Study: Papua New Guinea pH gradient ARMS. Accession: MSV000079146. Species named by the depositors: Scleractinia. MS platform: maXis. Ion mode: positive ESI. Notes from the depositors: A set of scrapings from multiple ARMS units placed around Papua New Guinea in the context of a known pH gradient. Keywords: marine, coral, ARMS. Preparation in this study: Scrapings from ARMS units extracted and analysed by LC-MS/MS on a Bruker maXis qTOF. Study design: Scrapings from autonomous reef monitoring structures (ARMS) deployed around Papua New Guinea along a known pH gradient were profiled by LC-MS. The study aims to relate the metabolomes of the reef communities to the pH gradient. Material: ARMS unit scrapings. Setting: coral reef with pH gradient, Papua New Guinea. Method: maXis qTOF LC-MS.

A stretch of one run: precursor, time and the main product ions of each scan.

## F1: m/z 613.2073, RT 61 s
153.142(165)
164.032(181)
171.080(218)
171.114(230)
172.125(159)
181.132(919)
182.136(208)
209.128(827)
210.132(172)
212.139(190)
238.002(205)
269.032(156)
286.088(150)
307.103(999)
308.111(159)
377.199(159)
453.041(141)
463.453(147)
485.193(141)
502.159(156)
546.000(153)
546.056(178)

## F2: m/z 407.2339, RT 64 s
98.021(155)
98.059(155)
116.070(336)
126.057(330)
137.076(164)
167.114(272)
168.130(219)
181.142(161)
195.108(748)
213.124(999)
219.978(166)
240.030(172)
254.067(164)
259.976(169)
262.082(175)
272.746(257)
302.955(158)
310.180(724)
315.020(161)
346.061(166)
363.061(561)
381.076(409)

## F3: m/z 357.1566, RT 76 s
151.049(391)
154.898(190)
158.997(162)
165.028(190)
182.064(173)
188.973(169)
202.917(169)
210.088(401)
212.931(194)
218.097(169)
228.983(204)
248.136(169)
249.002(180)
249.100(283)
254.886(159)
266.099(999)
267.103(197)
288.990(218)
295.202(194)
325.186(159)
335.010(162)
357.156(809)

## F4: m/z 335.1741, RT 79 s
103.053(307)
114.061(202)
120.080(737)
139.080(176)
140.919(186)
141.075(221)
141.103(205)
143.082(688)
144.087(192)
157.043(227)
157.110(208)
167.082(186)
171.078(503)
172.076(221)
182.026(234)
188.102(999)
195.076(199)
200.999(186)
201.096(186)
233.141(202)
263.033(186)
313.066(192)

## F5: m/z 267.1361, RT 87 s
112.019(149)
116.927(152)
120.079(999)
132.937(174)
134.096(163)
136.058(342)
140.141(194)
143.053(163)
146.066(233)
153.048(483)
155.049(174)
156.069(135)
156.891(149)
158.100(194)
166.084(163)
168.864(132)
169.019(152)
174.896(140)
178.013(143)
178.048(146)
185.176(222)
216.937(132)

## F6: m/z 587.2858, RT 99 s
112.084(180)
158.094(155)
175.030(138)
196.078(120)
198.073(182)
202.999(126)
234.143(132)
255.108(123)
259.139(126)
282.906(117)
299.150(188)
330.139(144)
336.891(132)
413.166(132)
452.758(141)
491.274(123)
500.880(120)
509.194(132)
543.236(150)
569.262(123)
578.310(138)
587.280(999)

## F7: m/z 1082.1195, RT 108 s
117.071(125)
143.068(109)
144.081(416)
145.082(86)
158.052(101)
161.108(999)
162.107(209)
666.723(39)
921.979(107)
922.073(80)
927.011(41)
944.043(53)
945.125(33)
990.579(62)
1018.623(53)
1020.186(57)
1022.998(49)

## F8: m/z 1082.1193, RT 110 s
144.081(913)
145.081(93)
158.052(75)
159.062(121)
160.801(101)
161.108(999)
161.200(50)
162.114(233)
286.757(32)
524.952(84)
899.271(35)
921.992(121)
922.600(47)
943.964(63)
944.013(56)
949.254(86)

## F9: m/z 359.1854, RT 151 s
107.085(108)
113.032(110)
114.054(115)
123.052(125)
140.079(133)
144.064(175)
155.080(425)
157.073(158)
165.066(257)
167.081(297)
168.086(198)
175.088(173)
185.069(148)
227.119(177)
254.134(152)
256.869(122)
272.143(240)
282.123(999)
283.130(197)
299.147(249)
300.135(540)
324.145(152)

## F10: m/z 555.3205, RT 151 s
131.080(409)
133.100(148)
142.048(163)
185.096(135)
195.084(150)
199.143(158)
213.087(458)
213.121(129)
213.152(137)
228.136(999)
229.135(176)
232.082(142)
266.151(168)
308.125(212)
324.199(158)
326.133(163)
328.196(127)
328.986(155)
330.150(135)
343.161(184)
381.852(132)
439.217(122)

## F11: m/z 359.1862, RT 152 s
98.059(146)
113.070(110)
130.065(166)
139.086(118)
155.083(201)
157.075(387)
167.082(322)
168.087(132)
173.069(126)
185.066(103)
209.102(114)
210.109(151)
230.091(103)
254.132(233)
255.115(105)
257.128(132)
272.141(140)
282.123(999)
300.134(479)
301.139(171)
324.146(193)
359.183(212)

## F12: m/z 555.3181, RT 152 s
120.051(77)
131.082(277)
142.052(93)
158.996(59)
167.080(71)
185.093(85)
185.166(94)
186.095(85)
211.143(70)
213.089(291)
217.113(79)
225.082(102)
228.135(999)
229.139(130)
328.184(155)
339.215(72)
340.150(67)
343.163(290)
344.167(62)
420.102(67)
422.009(86)
435.396(77)
